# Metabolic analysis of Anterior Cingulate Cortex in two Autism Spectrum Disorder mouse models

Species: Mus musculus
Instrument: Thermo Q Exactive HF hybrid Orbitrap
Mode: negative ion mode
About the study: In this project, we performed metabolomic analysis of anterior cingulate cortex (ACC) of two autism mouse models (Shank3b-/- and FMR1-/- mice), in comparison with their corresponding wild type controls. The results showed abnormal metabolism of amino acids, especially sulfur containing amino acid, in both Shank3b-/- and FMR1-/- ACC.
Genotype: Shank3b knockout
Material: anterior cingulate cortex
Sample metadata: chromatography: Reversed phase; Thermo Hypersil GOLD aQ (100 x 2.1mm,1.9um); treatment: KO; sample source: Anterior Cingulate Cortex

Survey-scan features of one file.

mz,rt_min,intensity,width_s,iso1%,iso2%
245.955,12.59,1.9e5,112,-,-
263.133,12.60,2.8e5,3,-,-
357.223,12.60,1.5e5,4,-,-
115.916,12.61,1.6e5,13,-,-
173.028,12.62,1.5e5,109,-,-
311.224,12.62,7.2e5,20,19,-
287.224,12.62,2.2e5,9,-,-
144.033,12.62,2.1e5,189,-,-
297.118,12.63,2.9e5,4,16,-
269.177,12.64,1.5e5,22,-,-
349.203,12.65,3.7e5,4,22,-
390.241,12.65,2.5e5,5,25,-
277.182,12.65,2.1e5,4,-,-
162.931,12.66,2.5e5,121,18,-
447.136,12.66,2.3e5,4,-,-
344.881,12.66,1.5e5,74,-,-
160.973,12.66,1.2e5,10,-,-
331.250,12.66,1.2e5,4,-,-
183.140,12.67,5.0e5,5,14,-
372.277,12.67,4.3e5,16,22,-
242.851,12.67,2.9e5,115,26,-
229.182,12.67,1.5e5,3,-,-
118.933,12.67,1.3e5,108,-,-
205.943,12.68,2.6e5,122,-,-
590.158,12.68,1.4e5,4,-,-
269.249,12.68,1.2e5,114,-,-
162.940,12.68,1.2e5,114,-,-
203.947,12.69,9.1e5,125,-,-
459.205,12.69,5.1e5,4,37,-
118.305,12.69,4.3e5,5,-,-
513.124,12.69,2.3e5,5,34,-
539.120,12.69,2.2e5,5,37,-
118.308,12.69,1.9e5,5,-,-
583.127,12.69,1.6e5,5,36,-
327.219,12.69,1.5e5,4,-,-
279.124,12.69,1.4e5,5,-,-
474.238,12.69,1.3e5,4,-,-
613.049,12.69,1.2e5,4,61,-
118.556,12.69,1.2e5,4,-,-
527.209,12.69,1.2e5,4,-,-
639.046,12.69,1.2e5,4,52,-
115.923,12.70,3.5e5,4,-,-
218.853,12.70,3.1e5,125,-,-
116.931,12.70,2.1e5,4,-,-
317.977,12.70,1.4e5,71,-,-
627.135,12.70,1.1e5,4,-,-
335.224,12.71,9.5e5,8,25,-
199.852,12.71,3.3e5,127,-,-
160.939,12.71,2.8e5,44,-,-
375.022,12.71,1.5e5,3,-,-
258.865,12.71,1.1e5,82,-,-
115.917,12.71,1.6e5,15,-,-
115.944,12.72,3.2e5,8,-,-
407.282,12.72,1.9e5,4,31,-
116.952,12.72,1.8e5,8,-,-
281.144,12.72,1.4e5,2,-,-
370.261,12.74,6.4e5,9,-,-
314.940,12.75,8.3e5,4,15,101
415.265,12.75,4.2e5,6,27,-
241.182,12.75,4.0e5,4,16,-
318.934,12.75,2.4e5,4,-,-
325.239,12.75,2.3e5,4,-,-
769.613,12.75,1.2e5,5,-,-
202.950,12.75,1.7e5,119,-,-
879.559,12.75,1.5e5,3,-,-
380.282,12.75,1.1e5,4,-,-
330.935,12.76,1.3e5,3,-,-
332.932,12.76,1.3e5,3,-,-
879.989,12.76,1.2e5,6,-,-
350.898,12.76,9.4e5,4,15,50
306.908,12.76,2.1e5,4,-,-
879.702,12.76,1.4e5,6,-,-
879.845,12.76,1.3e5,3,-,-
348.901,12.77,7.4e5,4,16,-
329.234,12.77,1.7e5,8,-,-
304.911,12.77,1.6e5,4,-,-
243.197,12.77,1.4e5,4,-,-
341.180,12.78,3.4e5,12,22,-
315.255,12.78,1.5e5,4,-,-
261.187,12.79,6.0e5,4,18,-
215.166,12.79,5.4e5,3,15,-
323.205,12.79,2.2e5,3,-,-
361.201,12.79,1.4e5,4,-,-
379.123,12.79,1.4e5,4,-,-
157.945,12.79,1.2e5,116,-,-
115.944,12.80,2.9e5,6,-,-
115.917,12.80,1.5e5,10,-,-
341.245,12.80,1.2e5,10,-,-
996.006,12.80,1.2e5,5,117,-
115.899,12.81,3.0e5,10,-,-
303.198,12.81,1.1e5,6,-,-
439.319,12.81,1.7e5,4,-,-
249.187,12.81,1.5e5,4,-,-
267.197,12.82,3.4e5,5,-,-
353.180,12.83,4.9e5,13,23,-
374.292,12.83,1.7e5,6,-,-
227.166,12.84,2.9e5,4,21,-
375.219,12.84,2.2e5,6,30,-
239.166,12.84,1.5e5,4,-,-
343.884,12.84,1.1e5,93,-,-
359.224,12.86,5.1e5,5,24,-
115.916,12.86,1.7e5,7,-,-
1043.416,12.86,1.5e5,2,-,-
351.219,12.86,1.1e5,4,-,-
115.943,12.87,2.9e5,2,-,-
116.932,12.87,2.1e5,2,-,-
257.213,12.87,1.5e5,4,-,-
357.246,12.87,1.5e5,4,-,-
1173.843,12.87,1.1e5,3,-,-
311.224,12.88,8.5e5,8,19,-
183.140,12.88,1.4e5,5,-,-
383.221,12.88,1.2e5,21,-,-
116.907,12.88,1.4e5,2,-,-
176.020,12.90,2.3e5,210,-,-
160.973,12.90,1.1e5,16,-,-
473.220,12.90,7.5e5,5,31,-
244.138,12.90,3.7e5,4,13,-
115.944,12.90,3.2e5,4,-,-
327.165,12.90,1.1e5,3,-,-
130.018,12.91,5.0e5,223,-,-
116.952,12.91,1.8e5,16,-,-
264.034,12.91,6.8e5,114,-,-
439.319,12.93,1.1e5,5,-,-
283.192,12.94,1.1e6,15,19,-
283.212,12.94,4.2e5,15,-,-
243.197,12.94,2.7e5,3,-,-
285.208,12.94,5.8e5,4,16,-
288.035,12.94,2.9e5,111,-,-
361.240,12.94,1.2e5,4,-,-
277.145,12.95,1.2e6,4,16,-
175.063,12.95,1.2e5,113,-,-
299.027,12.95,1.2e5,4,-,-
229.182,12.96,4.4e5,4,16,-
115.924,12.96,3.4e5,2,-,-
307.159,12.96,1.3e5,4,-,-
115.945,12.97,2.6e5,5,-,-
116.953,12.97,1.5e5,3,-,-
373.203,12.97,1.3e5,4,-,-
329.234,12.97,1.3e5,4,-,-
315.198,12.97,3.3e5,4,24,-
241.182,12.98,6.5e5,4,16,-
287.224,12.98,4.8e5,4,17,-
281.144,12.98,1.7e5,3,-,-
145.030,12.99,3.0e5,206,-,-
177.056,13.00,4.9e5,121,-,-
279.046,13.00,1.3e5,90,-,-
335.192,13.00,1.1e5,4,-,-
321.058,13.01,2.0e5,110,-,-
176.060,13.02,3.4e5,122,-,-
115.898,13.02,3.0e5,10,-,-
313.182,13.02,2.7e5,3,25,-
255.197,13.02,1.9e5,5,-,-
116.906,13.02,1.6e5,5,-,-
383.221,13.02,1.5e5,7,-,-
308.224,13.04,1.3e5,22,-,-
281.213,13.05,2.7e5,7,-,-
295.229,13.05,2.5e5,4,23,-
311.133,13.07,2.7e5,3,-,-
219.176,13.07,1.4e5,7,-,-
215.166,13.07,1.1e5,11,-,-
309.038,13.08,1.6e5,110,-,-
115.944,13.08,2.8e5,4,-,-
337.240,13.08,2.1e5,9,20,-
278.050,13.08,1.8e5,106,-,-
115.898,13.10,2.9e5,2,-,-
116.906,13.10,1.6e5,16,-,-
336.227,13.10,1.5e5,5,-,-
221.155,13.11,1.2e5,4,-,-
374.292,13.12,5.3e5,5,25,-
355.196,13.12,3.3e5,13,-,-
287.224,13.12,1.3e5,4,-,-
287.039,13.13,2.2e5,110,-,-
309.208,13.13,1.9e5,3,-,-
131.014,13.14,6.6e5,230,-,-
243.197,13.14,5.7e5,4,15,-
115.916,13.15,1.6e5,22,-,-
413.200,13.15,1.2e5,4,-,-
313.080,13.16,1.2e6,4,-,-
297.048,13.16,5.0e5,4,-,-
290.031,13.16,1.1e5,93,-,-
431.245,13.16,4.5e5,4,29,-
314.079,13.16,2.5e5,5,-,-
259.050,13.16,1.6e5,109,-,-
116.907,13.16,1.4e5,5,-,-
457.320,13.16,1.1e5,5,-,-
315.076,13.17,1.7e5,4,-,-
197.155,13.18,9.4e5,4,11,-
160.939,13.18,2.3e5,2,-,-
331.046,13.18,1.5e5,76,-,-
116.953,13.19,1.6e5,5,-,-
307.160,13.19,1.2e5,3,-,-
335.192,13.20,1.6e5,5,-,-
325.170,13.20,1.4e5,3,-,-
255.197,13.21,3.3e5,4,14,-
384.313,13.21,7.2e5,6,28,-
308.042,13.21,2.5e5,88,-,-
303.183,13.21,1.2e5,16,-,-
296.224,13.22,2.3e5,13,-,-
197.023,13.22,2.2e5,110,-,-
223.020,13.22,2.0e5,125,-,-
